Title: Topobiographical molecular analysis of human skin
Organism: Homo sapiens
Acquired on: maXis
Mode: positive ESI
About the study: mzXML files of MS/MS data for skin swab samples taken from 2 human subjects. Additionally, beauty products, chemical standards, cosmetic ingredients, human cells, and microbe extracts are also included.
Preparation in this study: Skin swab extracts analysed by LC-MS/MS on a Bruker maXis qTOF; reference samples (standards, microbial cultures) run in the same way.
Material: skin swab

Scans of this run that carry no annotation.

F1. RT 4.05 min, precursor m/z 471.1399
95.084 23, 105.069 24, 113.060 25, 132.962 22, 137.092 20,
161.132 24, 163.073 25, 175.030 22, 191.005 22, 199.045 22,
215.133 23, 236.079 24, 238.081 22, 245.139 24, 261.109 100,
295.219 23, 317.118 23, 319.164 21, 351.115 26, 354.172 25,
377.086 23, 450.194 23, 451.190 22, 454.109 24, 465.843 30,
468.215 22, 468.272 22, 468.714 22

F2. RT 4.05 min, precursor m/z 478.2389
105.032 29, 106.037 10, 117.088 9, 123.048 8, 135.082 10,
137.053 8, 145.105 9, 157.104 9, 163.074 100, 164.078 17,
181.108 8, 183.079 8, 209.148 10, 211.064 8, 220.081 9,
231.124 9, 239.126 60, 240.130 18, 244.071 19, 256.973 8,
261.109 25, 301.127 9, 311.085 12, 355.667 8, 439.318 8,
443.264 12, 455.160 9, 463.268 8

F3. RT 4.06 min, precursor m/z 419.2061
95.086 10, 105.069 9, 160.981 9, 167.070 9, 171.104 14,
177.111 9, 181.050 10, 189.111 34, 213.111 57, 214.115 9,
227.126 65, 228.129 16, 229.141 12, 231.119 39, 233.128 9,
245.077 9, 245.133 82, 255.147 11, 261.107 19, 294.226 11,
302.125 9, 327.216 10, 383.203 56, 387.236 18, 401.214 100,
402.220 28, 403.207 9, 417.250 10

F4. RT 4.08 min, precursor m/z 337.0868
100.072 31, 105.033 29, 136.070 29, 147.117 28, 150.970 29,
157.049 32, 159.117 36, 163.071 26, 173.131 26, 191.186 31,
193.193 32, 211.972 31, 221.223 28, 253.021 35, 255.160 28,
257.247 36, 257.983 31, 279.215 28, 285.251 28, 293.090 28,
296.285 32, 303.239 29, 304.313 28, 311.054 61, 317.086 36,
335.151 31, 335.186 29, 335.219 100

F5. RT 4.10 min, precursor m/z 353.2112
105.031 21, 111.077 21, 127.077 22, 128.061 28, 153.064 26,
158.088 27, 177.018 25, 177.172 29, 183.098 25, 185.073 30,
187.101 21, 191.074 22, 193.118 25, 205.053 23, 207.102 21,
238.805 24, 271.122 21, 289.112 21, 289.179 25, 291.042 37,
301.192 29, 313.203 22, 319.217 18, 322.115 23, 323.190 25,
333.210 21, 335.169 24, 351.214 100

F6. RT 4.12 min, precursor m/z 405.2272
122.067 6, 125.093 12, 159.079 5, 163.075 12, 167.012 4,
175.074 4, 189.113 17, 193.127 4, 209.120 5, 210.118 5,
217.142 24, 227.125 6, 228.128 9, 240.094 5, 242.160 7,
245.137 43, 246.144 7, 264.139 5, 269.178 8, 270.187 5,
293.210 11, 297.111 4, 369.226 45, 370.223 6, 386.139 5,
387.234 100, 388.239 31, 389.242 7

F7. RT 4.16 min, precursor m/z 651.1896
98.026 9, 104.978 9, 149.025 8, 149.093 9, 163.109 7,
164.085 9, 183.117 9, 193.122 9, 249.149 13, 261.114 8,
273.182 9, 291.177 8, 305.167 8, 309.202 11, 312.774 10,
320.194 8, 337.104 100, 338.106 45, 339.112 8, 352.714 8,
353.234 8, 365.126 9, 423.118 9, 452.204 8, 543.342 8,
557.330 9, 590.515 8, 601.357 8

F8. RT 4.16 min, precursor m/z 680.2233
107.045 4, 133.102 4, 142.074 4, 168.090 4, 171.119 5,
205.084 4, 239.140 4, 245.165 4, 261.107 4, 263.068 4,
288.158 5, 306.192 5, 317.181 4, 327.158 4, 337.101 37,
338.110 7, 339.105 11, 348.267 7, 353.226 6, 365.134 100,
366.136 24, 367.141 7, 369.188 4, 381.255 6, 458.270 4,
508.087 4, 522.165 5, 552.081 5

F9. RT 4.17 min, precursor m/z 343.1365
105.031 40, 106.033 12, 139.109 4, 143.083 4, 145.064 5,
163.073 100, 164.076 9, 171.028 4, 175.069 4, 181.121 4,
189.932 5, 193.118 4, 206.085 4, 207.042 4, 227.183 5,
253.128 4, 261.091 5, 273.037 4, 275.200 4, 285.100 5,
289.217 5, 291.189 8, 293.205 4, 301.203 4, 323.172 5,
323.236 8, 329.186 4, 341.244 5

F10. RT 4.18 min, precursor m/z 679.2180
133.104 6, 136.082 6, 163.071 12, 164.075 6, 175.116 7,
177.088 6, 267.094 7, 287.171 6, 335.191 5, 337.102 49,
337.193 9, 338.104 13, 339.114 5, 341.209 6, 365.135 100,
366.135 31, 395.244 8, 417.155 9, 418.904 5, 423.249 5,
457.309 5, 496.157 6, 497.087 7, 530.242 5, 600.670 6,
649.403 6, 673.365 6, 677.364 7

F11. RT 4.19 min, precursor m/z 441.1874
105.069 59, 111.077 56, 112.089 59, 119.080 62, 132.110 56,
142.962 69, 143.107 56, 150.983 64, 194.059 64, 206.091 62,
207.074 64, 211.096 64, 212.010 69, 227.255 62, 233.073 90,
246.173 59, 249.155 67, 259.097 79, 263.155 56, 273.185 100,
285.106 64, 323.222 69, 356.654 72, 365.174 64, 387.249 64,
391.199 72, 422.255 62, 439.229 74

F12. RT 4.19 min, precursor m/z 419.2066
99.049 7, 111.044 25, 129.052 10, 129.068 7, 163.077 9,
181.051 10, 183.209 8, 201.111 100, 202.119 18, 209.081 8,
219.117 7, 230.147 7, 235.139 9, 242.002 7, 245.149 9,
247.095 8, 273.167 34, 274.174 8, 276.204 7, 297.100 7,
347.217 7, 367.239 7, 368.117 7, 400.097 8, 401.215 86,
402.219 26, 403.229 13, 417.323 7

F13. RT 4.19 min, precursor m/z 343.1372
105.032 39, 106.035 5, 125.092 5, 138.095 4, 149.093 5,
155.106 5, 156.102 4, 159.117 5, 163.050 5, 163.074 100,
164.077 18, 165.076 7, 186.010 5, 192.073 5, 195.113 5,
202.072 7, 220.092 5, 229.189 4, 271.178 5, 281.122 6,
283.156 6, 289.177 5, 294.147 5, 307.154 5, 309.209 5,
324.217 5, 341.117 5, 341.194 5

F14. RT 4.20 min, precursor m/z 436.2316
94.065 11, 101.056 12, 107.969 8, 111.044 25, 117.071 10,
122.001 8, 129.052 9, 133.083 9, 133.104 10, 138.036 12,
193.118 8, 201.111 69, 202.117 18, 223.058 8, 223.099 8,
235.133 14, 273.090 13, 273.167 42, 277.179 8, 291.182 8,
337.112 10, 377.152 29, 378.159 10, 401.215 100, 402.219 26,
419.227 14, 434.062 10, 434.258 9

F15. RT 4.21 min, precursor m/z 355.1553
94.040 55, 103.051 53, 103.074 50, 116.054 90, 135.077 50,
137.090 55, 140.140 47, 175.109 65, 186.010 95, 201.036 53,
210.097 62, 214.087 55, 217.056 50, 235.131 100, 236.094 58,
250.957 50, 259.126 58, 263.097 65, 277.116 58, 287.003 55,
293.023 55, 311.148 58, 313.295 58, 317.167 58, 319.064 60,
322.204 53, 339.335 58, 353.226 100

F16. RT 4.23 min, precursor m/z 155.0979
91.057 7, 93.068 5, 95.049 7, 95.085 8, 96.054 6,
97.092 4, 99.044 7, 107.084 4, 109.100 100, 110.086 4,
110.103 27, 112.081 4, 113.061 5, 119.083 19, 127.075 4,
129.023 4, 137.094 29, 138.099 6, 153.085 4

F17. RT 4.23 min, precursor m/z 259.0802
97.099 48, 111.039 25, 113.060 27, 123.079 29, 129.052 25,
136.049 30, 137.099 27, 149.092 23, 163.068 32, 164.093 32,
165.016 25, 183.101 28, 201.042 24, 211.067 29, 217.087 19,
217.126 27, 223.076 27, 227.059 24, 229.036 27, 237.026 22,
237.088 25, 237.223 24, 245.067 30, 245.145 27, 246.105 29,
247.085 35, 253.011 25, 257.245 100

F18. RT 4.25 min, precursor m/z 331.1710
105.032 20, 149.059 100, 150.061 11, 151.067 4, 177.087 10,
179.037 3, 226.218 7, 293.104 3, 295.196 4, 298.287 4,
314.267 3, 329.165 5

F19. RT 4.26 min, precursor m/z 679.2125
101.057 4, 110.067 4, 115.054 4, 121.096 4, 125.063 4,
151.073 5, 201.126 5, 295.188 4, 334.169 5, 335.225 5,
335.260 4, 337.104 62, 338.103 21, 344.146 4, 365.131 100,
366.137 27, 367.172 4, 383.160 4, 411.257 4, 429.069 4,
473.314 5, 487.032 5, 561.939 4, 565.300 4, 601.211 4,
617.243 4, 639.997 5, 650.882 4

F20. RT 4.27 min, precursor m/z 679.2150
127.108 4, 137.097 4, 149.025 4, 190.113 5, 223.135 4,
249.004 4, 316.180 4, 319.148 4, 335.209 5, 337.102 60,
337.197 4, 338.109 20, 346.688 5, 365.134 100, 366.137 26,
367.141 6, 368.149 4, 377.205 5, 379.863 4, 393.207 4,
439.255 5, 450.240 4, 482.091 4, 515.305 4, 518.320 4,
642.383 5, 663.343 5, 674.661 5

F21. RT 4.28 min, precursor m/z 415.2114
97.062 10, 105.035 12, 109.102 10, 116.052 13, 117.073 11,
121.061 11, 129.021 11, 135.084 13, 143.105 14, 171.100 17,
172.105 17, 189.111 20, 209.156 12, 213.091 11, 220.987 11,
227.126 100, 228.128 18, 253.143 10, 254.141 12, 295.222 12,
321.206 12, 323.183 12, 343.018 10, 371.152 10, 396.263 13,
397.224 35, 398.228 26, 413.189 22

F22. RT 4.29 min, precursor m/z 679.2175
111.037 5, 133.102 6, 140.083 5, 144.055 6, 151.117 5,
163.075 5, 270.131 6, 290.174 5, 298.081 5, 335.216 5,
337.057 5, 337.103 55, 338.105 8, 365.133 100, 365.216 7,
366.137 30, 368.216 5, 382.230 5, 389.243 5, 400.248 5,
408.274 6, 471.185 10, 482.672 5, 491.266 5, 495.125 5,
510.613 5, 520.264 5, 548.848 5

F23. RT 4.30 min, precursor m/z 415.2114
95.084 14, 110.069 15, 116.054 15, 125.095 24, 143.107 14,
171.100 50, 172.111 34, 173.115 16, 184.109 22, 189.087 17,
189.111 33, 191.074 20, 227.127 100, 228.129 25, 234.079 16,
235.130 16, 245.136 18, 279.092 16, 311.033 16, 312.272 16,
328.858 16, 350.108 20, 353.253 15, 375.039 15, 379.220 16,
397.225 28, 413.077 15, 413.243 15

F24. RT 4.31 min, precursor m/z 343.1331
105.032 46, 106.037 4, 107.041 5, 127.108 5, 139.109 5,
151.107 5, 161.099 5, 163.038 5, 163.074 100, 164.076 19,
177.087 5, 183.101 6, 194.070 5, 211.125 5, 233.192 5,
249.143 5, 259.116 5, 272.969 5, 275.190 5, 277.206 5,
288.163 5, 307.195 5, 325.205 5, 327.084 5, 327.119 5,
327.191 5, 332.655 5, 341.282 6

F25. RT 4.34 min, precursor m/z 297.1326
101.061 14, 105.068 7, 107.047 100, 108.051 25, 111.075 5,
115.053 6, 121.100 5, 133.063 22, 134.064 5, 137.091 5,
138.998 5, 159.144 5, 163.068 6, 177.091 12, 183.066 6,
193.091 5, 199.149 5, 202.131 7, 239.237 11, 241.154 10,
243.104 5, 257.244 29, 267.046 6, 275.259 8, 280.160 5,
286.161 6, 295.157 5, 297.130 6

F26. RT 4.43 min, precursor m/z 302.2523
93.056 4, 108.076 5, 110.973 4, 113.058 10, 123.084 4,
164.142 4, 167.099 4, 175.001 4, 183.172 14, 197.115 5,
200.085 4, 200.199 6, 211.108 4, 212.140 5, 228.104 4,
234.119 4, 236.237 21, 250.214 4, 250.249 4, 261.103 4,
264.230 8, 266.246 100, 267.250 20, 270.146 4, 270.178 5,
275.154 4, 284.262 8, 285.273 8

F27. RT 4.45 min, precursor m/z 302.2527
93.054 6, 105.033 7, 111.079 5, 132.083 6, 133.060 5,
165.047 5, 167.030 7, 177.095 6, 178.971 7, 183.169 10,
200.198 18, 209.004 6, 211.090 6, 234.220 7, 236.235 16,
242.107 6, 248.231 11, 263.065 6, 266.246 100, 267.192 6,
267.248 22, 268.254 9, 282.037 6, 283.026 6, 284.057 6,
284.258 13, 285.269 14, 296.108 6

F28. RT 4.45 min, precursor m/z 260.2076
89.061 37, 106.084 80, 109.098 29, 115.002 32, 127.108 43,
162.105 45, 187.924 35, 189.037 38, 199.164 100, 225.076 29,
225.144 31, 238.053 29, 243.227 32, 258.145 37, 258.242 29

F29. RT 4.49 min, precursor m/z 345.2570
80.932 7, 105.031 48, 106.036 17, 121.103 7, 123.115 7,
129.073 8, 148.111 7, 154.079 7, 157.069 9, 163.074 100,
164.077 27, 165.077 13, 217.185 8, 226.212 31, 227.054 7,
227.216 8, 232.082 8, 263.155 8, 289.207 7, 291.164 7,
291.193 8, 303.228 9, 315.159 8, 326.117 8, 327.080 12,
327.209 8, 329.197 7, 336.090 8

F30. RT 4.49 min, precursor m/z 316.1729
91.053 5, 105.032 32, 105.069 5, 106.034 6, 111.046 6,
111.081 5, 117.093 5, 127.073 6, 129.062 11, 133.067 8,
148.986 6, 149.058 100, 150.063 13, 153.127 9, 161.097 5,
163.076 6, 164.067 7, 177.090 19, 178.092 6, 181.086 6,
198.065 6, 225.090 6, 241.069 5, 251.061 6, 266.104 7,
280.236 6, 281.150 16, 293.074 5

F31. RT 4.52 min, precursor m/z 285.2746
103.078 4, 105.032 5, 111.079 4, 113.060 8, 121.098 7,
127.072 4, 131.082 4, 133.095 4, 137.095 4, 139.106 5,
149.136 8, 151.141 4, 165.062 4, 177.164 4, 181.157 4,
193.124 4, 197.020 4, 201.186 5, 208.137 5, 213.056 4,
240.231 100, 241.234 23, 242.237 4, 247.240 5, 261.091 5,
263.965 4, 265.252 8, 267.195 4

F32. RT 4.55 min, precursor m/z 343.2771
105.032 5, 163.073 14, 240.231 100, 241.234 13

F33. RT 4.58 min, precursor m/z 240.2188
105.029 42, 109.102 9, 114.977 22, 117.093 16, 119.082 17,
119.963 16, 121.064 13, 124.100 18, 163.074 100, 164.077 26,
165.011 16, 173.102 13, 177.111 16, 183.168 16, 201.182 21,
223.174 15

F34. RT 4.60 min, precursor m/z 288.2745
98.952 21, 103.076 25, 113.058 24, 145.102 22, 147.079 22,
156.094 21, 165.129 22, 169.128 21, 175.146 23, 177.172 31,
201.110 22, 208.097 32, 230.996 22, 235.169 24, 242.151 26,
242.175 31, 242.237 40, 244.971 27, 248.080 22, 252.032 28,
253.207 24, 254.248 100, 259.113 21, 267.121 21, 271.214 29,
272.255 48, 273.886 23, 286.286 34

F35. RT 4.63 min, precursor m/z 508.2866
101.057 12, 111.043 17, 129.053 9, 201.109 18, 273.168 100,
274.172 9, 275.173 4, 291.176 7, 401.216 80, 402.218 15,
473.273 89, 474.278 18, 475.281 5, 491.283 7

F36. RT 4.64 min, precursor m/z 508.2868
101.059 10, 111.043 18, 129.054 5, 201.110 14, 265.116 4,
273.168 100, 274.171 9, 401.215 61, 402.218 16, 403.214 3,
473.273 78, 474.277 22, 475.277 5, 491.283 9, 492.286 3

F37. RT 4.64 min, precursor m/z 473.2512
101.055 8, 107.051 8, 111.045 26, 112.047 8, 127.108 9,
129.057 8, 135.114 9, 137.062 10, 172.115 10, 181.043 10,
181.118 9, 183.102 15, 201.109 53, 202.114 19, 219.132 9,
227.075 8, 227.126 10, 228.137 8, 249.142 8, 273.168 18,
278.153 11, 284.100 9, 359.260 8, 401.215 100, 402.225 15,
419.266 8, 455.209 10, 470.273 8

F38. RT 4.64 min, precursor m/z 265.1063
101.059 35, 105.069 38, 123.009 27, 124.012 27, 125.057 27,
129.022 47, 139.111 33, 150.985 33, 159.079 30, 160.033 30,
161.130 27, 174.071 29, 183.108 34, 185.012 43, 186.013 29,
189.015 27, 193.058 68, 221.028 32, 224.068 28, 228.059 27,
229.085 100, 234.125 28, 235.087 27, 236.124 29, 247.133 32,
249.105 32, 255.141 35, 257.065 53

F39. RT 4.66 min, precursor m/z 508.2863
101.058 14, 111.043 30, 112.043 7, 129.053 10, 131.052 5,
137.091 6, 201.111 28, 202.114 6, 217.103 6, 217.188 4,
273.167 100, 274.170 20, 274.225 4, 275.178 5, 291.177 6,
311.194 4, 337.105 5, 401.216 85, 402.220 23, 403.227 4,
434.058 5, 466.693 5, 473.271 81, 474.278 25, 475.281 13,
491.286 15, 492.280 5, 493.300 6

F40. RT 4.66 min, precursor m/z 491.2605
101.058 20, 111.042 40, 129.051 13, 139.111 7, 165.075 6,
185.105 6, 201.110 27, 202.116 6, 228.903 6, 238.231 7,
243.166 7, 265.110 6, 273.167 96, 274.171 30, 274.202 6,
287.212 6, 333.213 7, 341.150 7, 375.142 8, 401.214 100,
402.216 16, 403.223 12, 473.269 63, 474.275 9, 475.284 7,
489.241 7, 489.275 9, 489.316 10

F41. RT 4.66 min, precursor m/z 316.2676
105.032 27, 106.036 5, 117.073 5, 129.039 6, 133.083 5,
135.118 5, 147.061 5, 149.005 6, 149.059 100, 149.085 8,
150.061 10, 151.102 4, 156.089 7, 161.132 5, 177.087 16,
178.097 5, 179.096 5, 193.088 6, 196.206 5, 214.207 5,
227.108 5, 228.098 5, 251.991 5, 259.081 5, 280.193 5,
280.261 19, 288.169 5, 298.278 5

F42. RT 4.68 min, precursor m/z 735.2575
101.033 40, 109.025 35, 122.060 39, 142.074 42, 156.079 37,
175.087 50, 179.000 35, 179.109 37, 195.068 37, 209.096 39,
210.940 44, 241.062 39, 355.041 39, 365.142 100, 375.238 45,
397.215 47, 415.233 39, 419.234 39, 443.202 37, 464.565 39,
466.135 40, 538.750 40, 646.770 39, 691.308 44, 701.781 42,
703.404 50, 714.311 42, 715.312 48

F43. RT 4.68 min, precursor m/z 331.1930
97.096 4, 105.032 39, 105.069 4, 106.034 8, 137.057 5,
139.113 4, 149.058 100, 150.060 7, 151.091 5, 163.109 5,
172.101 5, 174.079 5, 177.161 7, 179.066 5, 181.054 4,
185.146 5, 193.124 6, 199.146 5, 209.120 5, 209.196 5,
237.225 4, 269.080 5, 280.194 5, 284.046 4, 289.129 4,
295.186 4, 298.278 7, 316.280 13

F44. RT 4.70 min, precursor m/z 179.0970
89.036 27, 103.054 34, 105.033 65, 105.069 24, 109.100 29,
115.068 32, 117.071 22, 118.076 56, 123.043 64, 124.050 22,
146.071 25, 161.094 100, 161.128 19, 162.100 22, 163.020 22,
167.081 22, 176.073 26, 177.089 29, 177.125 24

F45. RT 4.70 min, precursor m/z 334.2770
98.987 6, 99.983 6, 105.032 30, 106.037 6, 107.082 6,
119.085 7, 123.042 12, 123.077 6, 126.925 6, 148.038 6,
149.058 100, 151.065 7, 157.988 6, 161.093 12, 189.078 7,
191.178 6, 205.158 6, 214.090 6, 215.095 7, 242.119 8,
246.114 6, 254.243 6, 263.135 6, 279.197 7, 280.193 7,
300.285 6, 306.665 6, 316.280 14

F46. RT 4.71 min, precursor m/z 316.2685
105.032 13, 123.068 4, 149.057 55, 150.064 9, 177.088 16,
178.089 4, 197.186 8, 198.191 4, 202.148 3, 214.215 4,
248.235 6, 250.251 23, 251.255 6, 262.244 4, 263.235 7,
278.247 8, 279.232 4, 280.262 100, 281.263 26, 298.273 13,
299.272 5

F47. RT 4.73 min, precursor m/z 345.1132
96.994 6, 105.033 55, 105.067 9, 123.114 6, 137.053 6,
161.094 7, 163.073 100, 164.075 8, 173.104 6, 177.088 10,
178.091 6, 181.122 6, 209.124 6, 213.128 8, 217.092 6,
225.108 6, 227.060 6, 232.118 6, 240.229 11, 256.107 6,
273.041 6, 273.199 7, 283.166 6, 293.208 6, 305.100 6,
311.239 6, 323.125 7, 332.187 6

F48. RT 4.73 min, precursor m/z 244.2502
99.001 86, 105.037 90, 116.054 69, 121.065 69, 123.121 69,
127.072 69, 135.063 76, 151.070 66, 153.078 72, 160.990 66,
165.070 79, 168.087 69, 193.157 66, 200.093 83, 201.152 72,
207.145 97, 210.068 100, 221.055 72, 225.072 69, 225.111 86,
242.141 69

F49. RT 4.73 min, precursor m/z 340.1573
105.032 21, 111.044 3, 163.074 15, 177.090 100, 178.093 10,
201.111 12, 202.112 3, 338.107 7

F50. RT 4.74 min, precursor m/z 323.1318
105.032 25, 123.043 6, 177.090 100, 178.093 12, 195.099 3,
201.110 12, 202.116 3, 285.283 5, 289.178 4

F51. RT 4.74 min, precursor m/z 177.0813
96.994 7, 105.032 100, 106.036 25, 123.043 21, 124.005 8,
124.041 9, 128.951 7, 142.093 7, 145.982 6, 163.056 7,
165.083 6
